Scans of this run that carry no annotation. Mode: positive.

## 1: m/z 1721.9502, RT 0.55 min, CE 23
- high [25-100%]: 166.8873	205.9359	447.6183	493.0950	496.8311	778.6992	929.0436	1199.1174	1438.0894	1721.9673

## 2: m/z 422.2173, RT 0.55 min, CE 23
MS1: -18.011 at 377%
- high [25-100%]: 64.9430	114.9921	208.9812	270.2157	368.4316	393.3921

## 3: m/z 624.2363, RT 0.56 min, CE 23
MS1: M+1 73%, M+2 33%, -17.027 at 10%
- high [25-100%]: 160.0911	221.0843	235.2081	239.0952	295.1027	369.1229	430.8777	509.3706

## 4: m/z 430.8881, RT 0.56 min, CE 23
- high [25-100%]: 65.0047	69.0151	147.1803	196.1331	203.9540	361.0257

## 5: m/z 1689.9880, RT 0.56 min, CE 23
- high [25-100%]: 163.0403	164.4926	170.5069	365.0722	512.1214	531.0486	987.7452	1564.9890	1600.9143

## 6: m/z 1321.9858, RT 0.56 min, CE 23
- high [25-100%]: 1321.9800
- mid [5-25%]: 188.1791	217.0621	409.6965	420.4333	833.1905	868.2883	954.0559

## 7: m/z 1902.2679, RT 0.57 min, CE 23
- high [25-100%]: 152.1587	171.9641	233.1210	282.2344	308.6698	601.9540	868.8671	1103.8904	1439.6948

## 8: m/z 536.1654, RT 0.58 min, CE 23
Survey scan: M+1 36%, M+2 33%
- high [25-100%]: 202.0889	281.0511	299.0605	415.0371	503.1073
- mid [5-25%]: 56.8999	64.0772	138.9356	285.9295	318.7448

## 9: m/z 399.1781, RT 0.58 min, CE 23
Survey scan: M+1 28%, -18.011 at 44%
- high [25-100%]: 399.1779
- low [0-5%]: 155.1712	242.9222	292.0234	296.9294	299.1626	312.9316	344.7854

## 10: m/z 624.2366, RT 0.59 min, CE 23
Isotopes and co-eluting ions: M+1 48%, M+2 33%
- high [25-100%]: 96.7491	107.2547	108.8244	169.0520	191.7361	248.3754	300.9762

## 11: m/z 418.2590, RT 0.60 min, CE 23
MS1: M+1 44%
- high [25-100%]: 88.9782	110.8934	124.0239	193.0247	195.0386	202.0655	241.0799	269.1387

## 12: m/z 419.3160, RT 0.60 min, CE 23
- high [25-100%]: 53.9258	63.0274	84.9578	88.9780	104.1189	165.1171	165.8909

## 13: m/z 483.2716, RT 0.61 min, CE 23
- high [25-100%]: 77.0040	182.9635	184.8756	193.8068	205.9661	288.9919	411.3651

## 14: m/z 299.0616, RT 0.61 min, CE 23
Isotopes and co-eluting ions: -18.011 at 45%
- high [25-100%]: 60.0107	60.0727	85.8838	279.3256	282.0133	299.0623

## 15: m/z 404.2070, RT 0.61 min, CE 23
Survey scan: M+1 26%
- high [25-100%]: 178.1624	272.7145	321.9005	324.2144	327.6566

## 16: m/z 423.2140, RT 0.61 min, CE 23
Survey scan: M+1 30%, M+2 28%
- high [25-100%]: 423.2138
- mid [5-25%]: 115.0406	246.1191	267.0256	268.7267	296.7906

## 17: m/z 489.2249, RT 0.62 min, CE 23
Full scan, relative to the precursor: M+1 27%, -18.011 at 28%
- high [25-100%]: 489.2241
- mid [5-25%]: 53.9898	87.9110	145.8266	251.1097	460.0270

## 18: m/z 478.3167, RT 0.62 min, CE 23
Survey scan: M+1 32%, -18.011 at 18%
- high [25-100%]: 61.8936	74.8811	139.0520	147.8921	184.0094	248.2359	364.4298	383.7221	464.8008

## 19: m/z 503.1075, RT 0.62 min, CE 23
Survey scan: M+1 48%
- high [25-100%]: 299.0612	415.0369
- mid [5-25%]: 54.0226	149.0452	167.0555	281.0508	341.0162	359.0277

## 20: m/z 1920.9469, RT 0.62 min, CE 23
- high [25-100%]: 154.7607	169.8372	185.6714	239.2426	275.0889	392.9595	409.4279	503.9705	648.5086	1614.6233

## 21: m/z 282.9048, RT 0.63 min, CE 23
- high [25-100%]: 51.9087	63.0457	75.0297	81.9996	83.0492	140.9270	144.1570	237.8785	250.8199	277.9409

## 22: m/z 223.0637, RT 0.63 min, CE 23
- high [25-100%]: 223.0636
- mid [5-25%]: 65.9010	89.9172	136.1088	142.0058	164.1824	204.1853

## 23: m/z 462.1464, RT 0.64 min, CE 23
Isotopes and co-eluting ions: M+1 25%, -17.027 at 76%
- high [25-100%]: 110.1233	214.1622	273.7235	405.0319

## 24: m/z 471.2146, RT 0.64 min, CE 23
- high [25-100%]: 471.2133
- mid [5-25%]: 132.1136	251.8029	355.7812

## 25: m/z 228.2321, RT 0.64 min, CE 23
- high [25-100%]: 228.2319
- mid [5-25%]: 55.6348	68.2701	79.6867	79.9057	82.7256	119.5990	142.2781

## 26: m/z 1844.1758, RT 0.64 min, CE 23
- high [25-100%]: 153.5506	209.8458	216.4706	347.9987	413.0486	834.6176	994.8510	1097.4036	1142.4333	1578.7245

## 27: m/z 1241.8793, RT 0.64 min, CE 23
- high [25-100%]: 140.9924	216.8765	287.0862	461.3130	561.9852	620.9145	774.3526	1180.2866

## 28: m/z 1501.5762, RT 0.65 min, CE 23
- high [25-100%]: 167.5736	177.2123	182.6220	186.0809	202.0886	232.2389	365.0914	502.5177

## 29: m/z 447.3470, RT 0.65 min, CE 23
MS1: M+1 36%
- high [25-100%]: 74.9970	127.8857	140.1804	202.0656	281.7008	429.1467	445.0812

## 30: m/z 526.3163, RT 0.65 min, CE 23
- high [25-100%]: 76.9245	256.0535	398.7717	470.1902	522.5567

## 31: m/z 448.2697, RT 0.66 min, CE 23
- high [25-100%]: 143.9165	267.9449	303.3194	389.1503

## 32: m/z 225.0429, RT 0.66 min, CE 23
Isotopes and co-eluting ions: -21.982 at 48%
- high [25-100%]: 225.0433
- mid [5-25%]: 88.1170	149.9023	156.8463

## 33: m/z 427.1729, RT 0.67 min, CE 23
- high [25-100%]: 427.1727
- mid [5-25%]: 52.0480	54.9305	68.8880	95.0352	194.8445	206.8937	251.0063

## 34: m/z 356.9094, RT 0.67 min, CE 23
- high [25-100%]: 75.0993	104.9481	105.0263	192.7985	192.9948	287.0087	351.8954

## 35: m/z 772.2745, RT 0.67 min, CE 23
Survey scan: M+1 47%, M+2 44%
- high [25-100%]: 90.0393	96.8678	105.0656	116.9888	239.0950	289.1553	369.1229	546.3749	546.7716	601.8469

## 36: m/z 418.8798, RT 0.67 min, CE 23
- high [25-100%]: 61.4651	68.5846	76.1682	85.3143	87.5842	104.2230	108.2117	111.3059	134.4856	410.7281

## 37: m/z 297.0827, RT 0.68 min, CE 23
- high [25-100%]: 66.9683	84.8975	88.9784	98.9196	113.0616	177.8936	185.0308	228.9394	286.2279	295.3040

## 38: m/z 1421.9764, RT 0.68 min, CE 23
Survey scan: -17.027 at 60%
- high [25-100%]: 1421.9736
- mid [5-25%]: 404.1573	419.4288	482.0692	551.7043	558.7794	850.8245	905.1300

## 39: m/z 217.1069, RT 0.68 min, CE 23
- high [25-100%]: 155.0707	217.1077
- mid [5-25%]: 50.9349	75.0265	82.0158	84.9094	117.8973	155.0565	198.0625	203.0709

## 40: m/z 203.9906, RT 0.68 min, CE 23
- high [25-100%]: 203.9903
- mid [5-25%]: 127.8320	142.9514	193.9949

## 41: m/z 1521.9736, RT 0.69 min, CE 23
- high [25-100%]: 1521.9730
- mid [5-25%]: 171.9040	189.5628	234.6715	239.8353	266.9005	424.8288	503.6420	791.9314	863.6456

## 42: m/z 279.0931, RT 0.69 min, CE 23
- high [25-100%]: 202.0656	203.0850	279.0931

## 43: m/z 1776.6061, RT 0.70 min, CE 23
- high [25-100%]: 154.7193	156.5455	217.0204	352.7063	399.7758	447.8854	633.2418	1191.1066

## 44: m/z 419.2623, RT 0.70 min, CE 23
- high [25-100%]: 59.9052	172.1353	285.3334	287.1634

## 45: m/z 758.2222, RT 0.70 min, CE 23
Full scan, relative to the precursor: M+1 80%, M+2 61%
- high [25-100%]: 281.0508	299.0617	355.0701	359.0285	415.0365	429.0886	503.1070
- mid [5-25%]: 221.0846	225.0426	239.0947

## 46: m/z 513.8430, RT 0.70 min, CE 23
- high [25-100%]: 59.5050	67.7818	112.2946	113.5617	126.4294	175.9767	175.9966	197.0277

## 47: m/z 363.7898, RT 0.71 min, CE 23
- high [25-100%]: 55.9081	79.9449	92.0722	193.1428	221.1486

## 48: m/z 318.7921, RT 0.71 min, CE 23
- high [25-100%]: 55.0506	88.9779	280.1230	316.1640

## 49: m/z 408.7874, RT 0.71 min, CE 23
- high [25-100%]: 263.1342	296.1078	323.3521

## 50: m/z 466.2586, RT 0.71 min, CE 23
- high [25-100%]: 91.0179	127.0461	224.9996	370.4237	378.1995	423.4174

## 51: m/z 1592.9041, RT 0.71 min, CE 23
- high [25-100%]: 399.7006	698.2416	775.5486	984.2986

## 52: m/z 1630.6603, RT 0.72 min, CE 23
- high [25-100%]: 180.3594	195.0336	198.4831	207.3710	261.7073	343.0668	369.2617	1380.9796

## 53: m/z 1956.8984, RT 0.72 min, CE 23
- high [25-100%]: 154.4755	196.2669	198.8685	203.0708	268.7719	616.9091	689.1266	929.8216

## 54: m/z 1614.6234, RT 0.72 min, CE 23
- high [25-100%]: 302.7471	318.2001	336.9522	434.4918	587.3580	716.5325	840.1891	923.7935	1139.4043	1565.9637

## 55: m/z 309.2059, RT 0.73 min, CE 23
- high [25-100%]: 71.9545	80.9932	131.0957	133.8872	136.9352	302.9472

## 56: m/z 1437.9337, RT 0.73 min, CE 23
- high [25-100%]: 221.8478	234.8156	251.1419	301.8873	603.0534	757.4016	896.8837	1165.5588

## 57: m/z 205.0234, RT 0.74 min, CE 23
- high [25-100%]: 205.0231
- mid [5-25%]: 50.9655	55.0696	88.9781

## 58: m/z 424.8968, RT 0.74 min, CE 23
- high [25-100%]: 148.8226	229.1815

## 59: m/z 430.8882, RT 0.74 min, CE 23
- high [25-100%]: 54.9476	79.0867	103.1172	317.2411	360.0275	361.0253	387.6802

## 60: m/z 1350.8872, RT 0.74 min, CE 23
- high [25-100%]: 149.1763	174.0304	251.2803	414.8111	797.0890	876.5918	1144.8524	1270.1504

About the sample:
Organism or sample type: Homo sapiens
Mass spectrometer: Thermo Orbitrap Exploris 240
Preparation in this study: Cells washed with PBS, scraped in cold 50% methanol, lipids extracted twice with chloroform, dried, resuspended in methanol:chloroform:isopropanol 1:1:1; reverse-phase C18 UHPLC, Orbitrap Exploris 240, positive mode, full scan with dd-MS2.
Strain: HFF-hTERT fibroblasts
Treatment: mock infection
Material: cultured fibroblast cells
Time: 48 hours post infection
This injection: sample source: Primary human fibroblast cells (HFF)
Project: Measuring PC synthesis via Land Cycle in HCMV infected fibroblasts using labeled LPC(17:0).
